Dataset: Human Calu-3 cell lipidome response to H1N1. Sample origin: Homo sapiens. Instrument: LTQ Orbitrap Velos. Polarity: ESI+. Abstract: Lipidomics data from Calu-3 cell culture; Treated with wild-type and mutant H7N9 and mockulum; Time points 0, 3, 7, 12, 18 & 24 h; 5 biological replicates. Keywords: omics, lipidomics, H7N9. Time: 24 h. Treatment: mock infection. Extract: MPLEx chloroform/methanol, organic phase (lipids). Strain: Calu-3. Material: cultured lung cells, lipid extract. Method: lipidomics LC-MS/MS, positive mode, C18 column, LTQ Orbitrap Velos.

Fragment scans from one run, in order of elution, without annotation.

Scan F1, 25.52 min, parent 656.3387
dominant (above 33% of base peak): 639.3643
minor (below 8%): 483.6688; 553.3689; 571.2599; 572.1686; 593.2343; 598.5079; 600.2813; 611.6821; 638.4119

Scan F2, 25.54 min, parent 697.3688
dominant (above 33% of base peak): 637.3466
intermediate (8-33%): 599.4951; 638.3866
minor (below 8%): 577.5915; 639.3037; 654.4077; 679.5672; 680.5958

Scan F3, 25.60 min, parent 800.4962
dominant (above 33% of base peak): 184.0346; 741.5828; 800.4895
intermediate (8-33%): 593.7885; 659.6230; 740.4938; 744.2487; 757.4071; 782.6550
minor (below 8%): 185.0469; 244.2784; 248.0128; 315.1548; 383.2390; 409.2867; 504.5828; 507.3825; 582.4468; 592.6749; 615.6562; 646.2808; 647.9562; 665.3469; 680.1910; 681.8635; 686.4113; 695.2944; 715.4700; 737.4908; 738.5396; 756.3942; 762.3064; 764.6449; 773.4780; 780.3864; 783.7068

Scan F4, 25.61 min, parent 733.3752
dominant (above 33% of base peak): 183.9756
intermediate (8-33%): 715.2889
minor (below 8%): 428.2047; 497.2497; 544.4681; 547.4093; 649.5579; 671.6434; 672.6176; 676.3291; 689.5419; 724.3713

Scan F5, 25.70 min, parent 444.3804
dominant (above 33% of base peak): 311.2463
intermediate (8-33%): 312.2580; 426.3939; 427.3314
minor (below 8%): 188.0558; 325.2919; 340.9184; 358.9483; 382.1168; 384.3392; 385.2403; 386.2654; 387.1441; 429.0769

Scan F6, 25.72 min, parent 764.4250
dominant (above 33% of base peak): 546.2836
intermediate (8-33%): 328.0461; 547.2331; 736.4501
minor (below 8%): 285.0356; 708.3905; 737.4762; 746.5416

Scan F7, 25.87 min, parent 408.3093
dominant (above 33% of base peak): 135.9258; 273.2573; 390.3448; 391.3623
intermediate (8-33%): 119.0910; 123.1433; 149.1268; 163.2044; 177.1842; 189.1362; 191.2227; 203.2571; 217.2130; 219.9846; 221.2178; 249.1388; 331.1702; 340.2634; 347.3988; 348.2343; 362.4108; 366.0816
minor (below 8%): 95.0230; 148.1844; 169.1227; 205.2242; 208.0768; 226.1279; 266.2079; 300.8849; 329.1457; 338.3621; 349.1904; 349.8499; 352.4250; 364.9755

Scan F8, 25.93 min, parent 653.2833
dominant (above 33% of base peak): 541.1575; 597.2200; 653.2827
intermediate (8-33%): 329.0971
minor (below 8%): 385.1597; 409.0635

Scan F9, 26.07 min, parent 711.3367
dominant (above 33% of base peak): 518.4321; 521.4393; 537.4310; 587.6976; 607.6180; 626.3271; 651.2910; 652.5428; 667.3597; 693.3591; 694.2189
intermediate (8-33%): 184.2276; 199.1417; 296.1815; 297.2297; 337.4081; 342.2613; 349.3470; 413.2587; 430.2743; 455.1037; 488.4052; 494.8530; 541.2639; 564.3666; 565.7057; 577.2013; 587.0327; 627.2842; 630.4150; 649.8417; 653.3519; 655.5671; 668.9949; 675.4651; 690.4949

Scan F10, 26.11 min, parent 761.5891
dominant (above 33% of base peak): 183.9990
intermediate (8-33%): 185.0732; 219.1079; 525.3736; 526.2661; 551.3564; 576.3951; 631.6536; 632.3545; 676.3052; 688.2842; 743.4191; 744.3865
minor (below 8%): 220.1158; 255.1063; 281.0435; 430.2964; 431.1246; 432.0951; 469.2148; 470.3009; 490.3465; 504.1586; 505.2065; 506.0706; 521.4418; 523.7043; 524.4261; 620.5915; 677.0842; 700.7593; 701.5052; 702.5117; 716.1998; 729.5117; 731.1290

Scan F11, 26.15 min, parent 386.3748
dominant (above 33% of base peak): 325.3295
intermediate (8-33%): 297.2782; 324.3262; 354.3002
minor (below 8%): 118.0869; 310.3108; 368.3142

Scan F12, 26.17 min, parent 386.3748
dominant (above 33% of base peak): 297.3577; 354.3211; 368.2578; 369.3098
intermediate (8-33%): 105.0228; 142.0676; 272.0667; 274.2043; 311.1795; 323.1286; 326.2367; 327.1990; 330.2299; 342.0671; 350.0947; 351.2345; 358.6820
minor (below 8%): 141.1380; 147.1415; 159.0213; 201.0853; 222.2511; 228.1212; 246.1660; 255.1792; 259.1823; 264.9936; 266.2578; 269.3300; 288.2659; 289.1567; 320.3195; 343.1741; 344.9316; 352.6840
